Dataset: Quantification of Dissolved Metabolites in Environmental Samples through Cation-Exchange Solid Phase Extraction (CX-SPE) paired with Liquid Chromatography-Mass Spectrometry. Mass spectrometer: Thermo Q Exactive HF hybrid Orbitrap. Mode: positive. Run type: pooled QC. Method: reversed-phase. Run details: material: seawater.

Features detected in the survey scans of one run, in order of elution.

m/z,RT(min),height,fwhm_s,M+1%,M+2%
141.034,1.04,1.5e5,2,-,-
481.187,1.04,9.2e4,2,-,-
156.102,1.04,9.1e4,8,-,-
104.026,1.04,8.7e4,2,-,-
214.254,1.04,7.5e4,2,-,-
190.071,1.04,7.2e4,3,-,-
678.989,1.04,7.1e4,1,-,-
237.055,1.04,6.9e4,2,-,-
291.070,1.04,6.5e4,2,-,-
326.994,1.04,6.1e4,2,-,-
220.027,1.04,5.6e4,2,-,-
269.101,1.05,2.4e5,2,-,-
137.071,1.05,1.4e5,2,-,-
396.968,1.05,1.2e5,3,-,-
213.924,1.05,1.0e5,3,-,-
363.160,1.05,9.0e4,2,-,-
154.050,1.05,6.5e4,3,-,-
233.499,1.05,6.0e4,2,-,-
196.028,1.05,2.1e5,3,-,-
128.036,1.05,1.2e5,3,-,-
116.529,1.05,1.2e5,5,-,-
119.031,1.05,1.0e5,3,-,-
173.012,1.05,8.7e4,2,-,-
398.022,1.05,7.9e4,2,-,-
228.160,1.05,5.7e4,7,-,-
99.045,1.06,3.2e5,3,-,-
152.071,1.06,3.2e5,3,-,-
263.070,1.06,1.8e5,3,-,-
113.024,1.06,1.0e5,3,-,-
205.029,1.06,9.2e4,2,-,-
183.988,1.06,7.5e4,6,-,-
107.523,1.06,6.6e4,2,-,-
117.042,1.06,4.2e5,17,-,-
233.531,1.06,1.8e5,2,-,-
200.071,1.06,8.9e4,3,-,-
153.041,1.06,8.5e4,3,-,-
222.023,1.06,7.6e4,2,-,-
187.094,1.06,7.5e4,2,-,-
133.086,1.07,2.6e5,2,-,-
279.075,1.07,2.0e5,2,-,-
177.112,1.07,1.6e5,2,-,-
169.069,1.07,1.2e5,2,-,-
233.079,1.07,1.1e5,2,-,-
191.091,1.07,7.1e4,2,-,-
254.139,1.07,6.7e4,3,-,-
115.076,1.07,2.0e5,3,-,-
412.043,1.07,1.6e5,2,-,-
152.128,1.07,1.6e5,3,-,-
154.098,1.07,1.3e5,2,-,-
167.068,1.07,1.3e5,3,-,-
209.065,1.07,1.3e5,3,-,-
453.069,1.07,1.1e5,2,-,-
223.032,1.07,1.1e5,5,-,-
137.552,1.07,1.1e5,2,-,-
117.091,1.07,8.4e4,3,-,-
119.036,1.07,7.1e4,4,-,-
280.176,1.07,7.0e4,2,-,-
251.076,1.07,6.7e4,1,-,-
264.036,1.07,6.3e4,2,-,-
110.035,1.07,6.3e4,2,-,-
155.069,1.07,5.7e4,7,-,-
182.104,1.08,4.4e5,2,-,-
126.041,1.08,4.3e5,2,-,-
114.092,1.08,4.1e5,3,-,-
130.069,1.08,3.8e5,3,-,-
113.065,1.08,3.2e5,2,-,-
237.060,1.08,2.8e5,2,-,-
191.075,1.08,2.7e5,2,-,-
138.043,1.08,2.7e5,2,-,-
179.567,1.08,2.5e5,2,-,-
215.028,1.08,2.4e5,2,-,-
114.534,1.08,2.1e5,2,-,-
136.087,1.08,2.0e5,2,-,-
132.072,1.08,1.9e5,2,-,-
114.049,1.08,1.9e5,2,-,-
147.056,1.08,1.8e5,2,-,-
247.044,1.08,1.7e5,2,-,-
272.027,1.08,1.6e5,3,-,-
205.044,1.08,1.5e5,2,-,-
135.548,1.08,1.5e5,2,-,-
246.070,1.08,1.5e5,2,-,-
144.052,1.08,1.5e5,2,-,-
321.123,1.08,1.4e5,2,-,-
110.522,1.08,1.4e5,3,-,-
219.054,1.08,1.4e5,3,-,-
234.077,1.08,1.2e5,3,-,-
180.159,1.08,1.1e5,3,-,-
159.054,1.08,1.1e5,1,-,-
212.069,1.08,1.1e5,2,-,-
231.000,1.08,1.0e5,2,-,-
226.129,1.08,9.5e4,3,-,-
116.547,1.08,9.4e4,2,-,-
260.076,1.08,8.8e4,2,-,-
95.061,1.08,8.0e4,3,-,-
132.544,1.08,7.9e4,1,-,-
138.566,1.08,7.8e4,2,-,-
223.054,1.08,7.5e4,1,-,-
168.066,1.08,7.5e4,3,-,-
287.052,1.08,6.7e4,2,-,-
297.081,1.08,6.4e4,2,-,-
112.031,1.08,5.8e4,2,-,-
209.102,1.08,2.7e5,2,-,-
254.160,1.08,2.7e5,3,-,-
170.562,1.08,1.8e5,2,-,-
221.075,1.08,1.3e5,2,-,-
246.026,1.08,8.2e4,2,-,-
248.003,1.08,6.4e4,1,-,-
308.016,1.08,5.9e4,2,-,-
219.134,1.09,1.1e5,4,-,-
140.071,1.09,5.8e4,4,-,-
128.071,1.09,4.8e5,3,-,-
111.044,1.09,2.5e5,3,-,-
191.139,1.09,1.1e5,2,-,-
222.149,1.09,7.6e4,5,-,-
125.036,1.10,2.9e5,3,-,-
173.024,1.10,1.3e5,2,-,-
168.063,1.10,1.8e5,3,-,-
196.100,1.10,1.3e5,2,-,-
306.081,1.10,9.6e4,2,-,-
195.113,1.10,7.0e4,2,-,-
225.055,1.10,6.6e4,2,-,-
245.096,1.10,5.9e4,2,-,-
144.048,1.11,3.1e5,2,-,-
99.014,1.11,9.4e4,5,-,-
119.016,1.11,8.1e4,2,-,-
168.102,1.11,6.2e4,5,-,-
140.034,1.11,3.3e5,4,-,-
127.125,1.11,2.7e5,3,-,-
173.130,1.11,2.5e5,3,-,-
189.123,1.11,1.1e5,4,-,-
164.057,1.11,7.8e4,2,-,-
139.075,1.11,7.1e4,20,-,-
109.092,1.11,6.4e4,2,-,-
102.532,1.11,5.5e4,2,-,-
186.113,1.12,1.6e5,3,-,-
110.522,1.12,1.4e5,5,-,-
103.055,1.12,4.6e5,3,-,-
149.060,1.12,1.0e5,3,-,-
384.072,1.12,7.8e4,2,-,-
228.121,1.13,1.8e5,3,-,-
348.033,1.13,1.7e5,3,-,-
297.996,1.13,1.0e5,3,-,-
131.049,1.13,7.7e4,3,-,-
316.007,1.13,5.7e4,3,-,-
307.006,1.14,3.2e5,3,13,-
325.017,1.14,1.5e5,3,-,-
322.979,1.14,8.4e4,3,-,-
188.128,1.14,7.2e4,3,-,-
163.573,1.14,6.5e4,2,-,-
236.128,1.14,6.4e4,6,-,-
283.990,1.14,5.6e4,3,-,-
302.001,1.14,6.6e4,2,-,-
144.102,1.15,3.0e5,4,-,-
181.026,1.15,7.1e4,2,-,-
226.084,1.15,5.8e4,2,-,-
318.166,1.15,8.5e4,3,-,-
202.144,1.15,7.2e4,6,-,-
208.133,1.15,5.6e4,11,-,-
171.063,1.16,8.9e4,3,-,-
183.989,1.16,7.0e4,8,-,-
149.023,1.16,4.6e5,5,-,-
122.097,1.16,3.7e5,4,9,-
139.982,1.17,1.2e5,178,-,-
159.113,1.17,5.6e4,3,-,-
103.087,1.17,2.1e5,3,-,-
184.540,1.17,1.4e5,24,-,-
253.107,1.17,1.1e5,3,-,-
203.139,1.17,8.8e4,4,-,-
223.033,1.17,7.4e4,7,-,-
291.142,1.17,5.8e4,2,-,-
99.014,1.18,9.1e4,4,-,-
197.116,1.18,6.0e4,3,-,-
110.522,1.18,1.4e5,3,-,-
465.192,1.18,8.6e4,3,-,-
149.955,1.19,7.4e4,2,-,-
233.150,1.19,6.2e4,3,-,-
151.953,1.19,6.0e4,2,-,-
210.170,1.19,1.5e5,2,-,-
182.139,1.19,8.1e4,2,-,-
165.112,1.20,2.5e5,3,-,-
187.094,1.20,1.7e5,2,-,-
119.061,1.20,1.4e5,2,-,-
307.083,1.20,6.9e4,16,-,-
196.118,1.20,6.6e4,3,-,-
201.074,1.20,1.2e5,3,-,-
141.047,1.20,6.5e4,47,-,-
140.071,1.20,6.4e4,6,-,-
250.051,1.20,6.0e4,15,-,-
97.029,1.21,2.2e5,3,-,-
115.039,1.22,2.6e5,3,-,-
212.023,1.22,7.3e4,3,-,-
247.136,1.22,6.7e4,3,-,-
221.024,1.22,5.7e4,3,-,-
180.159,1.22,3.9e5,3,10,-
117.091,1.22,1.6e5,3,-,-
152.128,1.22,1.0e5,3,-,-
214.902,1.23,1.1e5,2,-,-
209.092,1.23,5.9e4,2,-,-
152.038,1.23,5.6e4,13,-,-
214.069,1.23,2.2e5,3,-,-
110.522,1.23,1.1e5,3,-,-
183.113,1.24,9.4e4,3,-,-
203.023,1.24,5.8e4,4,-,-
230.048,1.25,1.8e5,2,-,-
148.039,1.25,1.1e5,4,-,-
138.091,1.25,1.1e5,8,-,-
166.050,1.25,1.0e5,3,-,-
237.075,1.25,8.0e4,20,-,-
183.989,1.25,7.0e4,12,-,-
173.071,1.26,1.4e5,5,-,-
164.093,1.26,9.3e4,3,-,-
138.055,1.27,1.4e5,4,-,-
119.049,1.27,9.4e4,3,-,-
197.100,1.27,7.4e4,2,-,-
261.144,1.27,6.2e4,32,-,-
129.052,1.27,2.0e5,112,-,-
260.151,1.27,1.4e5,112,-,-
99.081,1.27,1.1e5,11,-,-
158.118,1.28,4.1e5,3,8,-
203.059,1.28,2.8e5,3,-,-
221.070,1.28,1.5e5,3,-,-
120.057,1.28,8.6e4,3,-,-
244.086,1.29,2.0e5,3,-,-
135.044,1.29,1.5e5,9,-,-
140.570,1.29,7.3e4,3,-,-
98.061,1.29,3.4e5,4,-,-
136.051,1.29,1.3e5,2,-,-
138.128,1.29,1.1e5,4,-,-
214.902,1.29,8.7e4,5,-,-
129.062,1.29,8.6e4,3,-,-
183.099,1.30,4.2e5,3,-,-
125.096,1.30,3.0e5,3,-,-
110.522,1.30,1.2e5,3,-,-
149.027,1.30,8.5e4,6,-,-
206.175,1.30,6.6e4,2,-,-
214.253,1.30,5.6e4,11,-,-
264.160,1.30,5.5e4,5,-,-
134.060,1.30,1.2e5,3,-,-
99.014,1.30,9.5e4,2,-,-
245.070,1.30,6.2e4,2,-,-
304.006,1.30,5.9e4,2,-,-
252.046,1.30,5.7e4,16,-,-
116.529,1.31,5.8e4,10,-,-
99.045,1.31,1.9e5,6,-,-
103.055,1.31,1.7e5,3,-,-
163.050,1.31,1.0e5,3,-,-
106.066,1.31,6.0e4,3,-,-
133.086,1.31,5.8e4,3,-,-
323.101,1.31,5.7e4,2,-,-
277.105,1.32,1.0e5,3,-,-
139.052,1.32,8.4e4,3,-,-
220.051,1.32,6.0e4,29,-,-
367.215,1.32,5.9e4,2,-,-
128.036,1.32,5.9e4,3,-,-
140.034,1.32,2.0e5,4,-,-
201.110,1.32,9.2e4,7,-,-
173.081,1.32,9.1e4,3,-,-
223.034,1.32,7.9e4,3,-,-
173.129,1.32,7.4e4,3,-,-
180.044,1.32,6.7e4,6,-,-
221.092,1.32,6.3e4,7,-,-
213.196,1.33,1.0e5,3,-,-
223.033,1.33,9.1e4,11,-,-
185.559,1.33,7.8e4,16,-,-
254.136,1.33,6.9e4,5,-,-
231.120,1.33,5.5e4,3,-,-
213.281,1.33,1.1e5,11,-,-
214.903,1.33,1.1e5,3,-,-
208.028,1.33,6.9e4,3,-,-
217.039,1.33,6.6e4,2,-,-
129.055,1.33,5.6e4,10,-,-
111.044,1.34,4.0e5,3,-,-
298.186,1.34,3.6e5,3,13,-
253.128,1.34,3.4e5,3,11,-
270.155,1.34,3.3e5,3,-,-
275.110,1.34,2.3e5,3,-,-
138.555,1.34,1.1e5,2,-,-
127.047,1.34,7.4e4,3,-,-
221.060,1.34,5.8e4,1,-,-
212.059,1.34,5.5e4,2,-,-
178.123,1.34,3.5e5,4,16,-
132.004,1.35,1.2e5,133,-,-
316.197,1.35,1.0e5,4,-,-
267.134,1.35,8.8e4,3,-,-
109.065,1.35,7.8e4,19,-,-
116.017,1.36,2.5e5,3,-,-
150.085,1.36,1.5e5,4,-,-
173.081,1.36,1.0e5,2,-,-
125.071,1.36,9.2e4,6,-,-
279.995,1.36,8.7e4,3,-,-
157.086,1.36,7.5e4,1,-,-
141.055,1.36,6.7e4,10,-,-
312.012,1.36,3.0e5,3,-,-
298.006,1.36,2.0e5,3,-,-
243.098,1.36,1.4e5,2,-,-
182.053,1.36,1.3e5,3,-,-
170.544,1.36,1.2e5,3,-,-
244.986,1.36,1.2e5,3,-,-
353.038,1.36,8.8e4,3,-,-
210.044,1.36,7.6e4,4,-,-
378.021,1.36,6.3e4,3,-,-
142.098,1.36,5.8e4,4,-,-
327.039,1.36,5.5e4,3,-,-
336.994,1.37,3.4e5,3,12,-
316.016,1.37,1.8e5,3,-,-
330.022,1.37,1.7e5,3,-,-
497.036,1.37,1.5e5,2,-,-
110.522,1.37,1.5e5,7,-,-
332.998,1.37,1.4e5,3,-,-
305.044,1.37,9.5e4,3,-,-
265.080,1.37,9.0e4,2,-,-
323.055,1.37,6.2e4,2,-,-
183.102,1.37,6.1e4,9,-,-
117.055,1.37,5.5e4,3,-,-
367.027,1.38,1.7e5,3,-,-
326.001,1.38,9.6e4,3,-,-
147.055,1.38,6.7e4,3,-,-
394.989,1.38,6.4e4,3,-,-
346.071,1.38,5.9e4,2,-,-
344.011,1.38,5.7e4,3,-,-
268.154,1.38,5.6e4,35,-,-
208.133,1.38,9.4e4,4,-,-
175.535,1.38,6.2e4,7,-,-
135.081,1.39,1.3e5,3,-,-
512.534,1.39,8.1e4,3,-,-
283.104,1.39,6.0e4,2,-,-
186.113,1.39,5.7e4,5,-,-
183.015,1.39,5.5e4,2,-,-
113.060,1.40,2.7e5,5,-,-
237.087,1.40,4.0e5,3,12,-
489.532,1.40,9.2e4,3,-,-
173.081,1.41,9.9e4,4,-,-
174.055,1.41,8.0e4,3,-,-
143.070,1.41,7.8e4,13,-,-
134.036,1.41,6.5e4,3,-,-
197.941,1.41,2.4e5,3,-,-
127.039,1.41,1.2e5,4,-,-
226.039,1.41,8.4e4,3,-,-
176.092,1.41,7.5e4,3,-,-
114.967,1.41,7.3e4,95,-,-
159.065,1.41,6.7e4,3,-,-
223.033,1.42,6.8e4,9,-,-
230.048,1.42,2.4e5,3,-,-
214.902,1.42,6.1e4,2,-,-
160.133,1.43,5.5e4,2,-,-
110.522,1.43,1.3e5,2,-,-
155.045,1.43,5.8e4,4,-,-
172.133,1.44,1.9e5,3,-,-
350.012,1.44,7.1e4,3,-,-
391.038,1.44,6.1e4,2,-,-
218.092,1.45,8.1e4,3,-,-
180.102,1.45,1.4e5,4,-,-
142.086,1.45,1.0e5,4,-,-
130.065,1.46,2.0e5,4,-,-
213.924,1.46,7.6e4,9,-,-
214.254,1.46,7.4e4,4,-,-
330.212,1.46,6.1e4,2,-,-
183.989,1.46,7.6e4,14,-,-
110.522,1.47,1.2e5,1,-,-
155.118,1.47,7.3e4,3,-,-
157.086,1.47,6.3e4,9,-,-
167.107,1.47,1.2e5,18,-,-
193.107,1.47,5.7e4,2,-,-
155.070,1.48,9.6e4,5,-,-
99.014,1.48,9.3e4,13,-,-
238.165,1.48,6.6e4,2,-,-
229.155,1.48,6.1e4,4,-,-
127.076,1.48,1.5e5,5,-,-
146.060,1.48,1.3e5,3,-,-
198.149,1.48,9.6e4,3,-,-
135.055,1.48,6.0e4,3,-,-
102.533,1.48,6.0e4,3,-,-
214.902,1.49,1.0e5,2,-,-
171.065,1.49,6.9e4,4,-,-
213.281,1.49,1.0e5,3,-,-
210.149,1.49,7.3e4,5,-,-
110.522,1.50,1.3e5,4,-,-
209.139,1.50,1.9e5,3,-,-
254.196,1.50,1.4e5,2,-,-
226.165,1.50,6.5e4,3,-,-
128.107,1.51,1.5e5,26,-,-
231.120,1.51,1.1e5,3,-,-
245.100,1.52,6.9e4,3,-,-
188.563,1.53,2.1e5,8,-,-
179.128,1.53,1.4e5,3,-,-
196.155,1.53,6.2e4,3,-,-
224.186,1.53,6.1e4,3,-,-
201.110,1.53,6.3e4,3,-,-
182.013,1.54,7.2e4,13,-,-
131.070,1.54,5.8e4,11,-,-
170.118,1.54,2.7e5,3,11,-
102.533,1.54,6.6e4,13,-,-
216.159,1.54,5.7e4,5,-,-
126.972,1.55,9.5e4,187,-,-
147.102,1.55,6.0e4,3,-,-
194.175,1.56,4.0e5,3,-,-
117.091,1.56,7.3e4,3,-,-
149.117,1.57,4.8e5,4,-,-
141.091,1.57,1.7e5,4,-,-
110.522,1.57,1.2e5,3,-,-
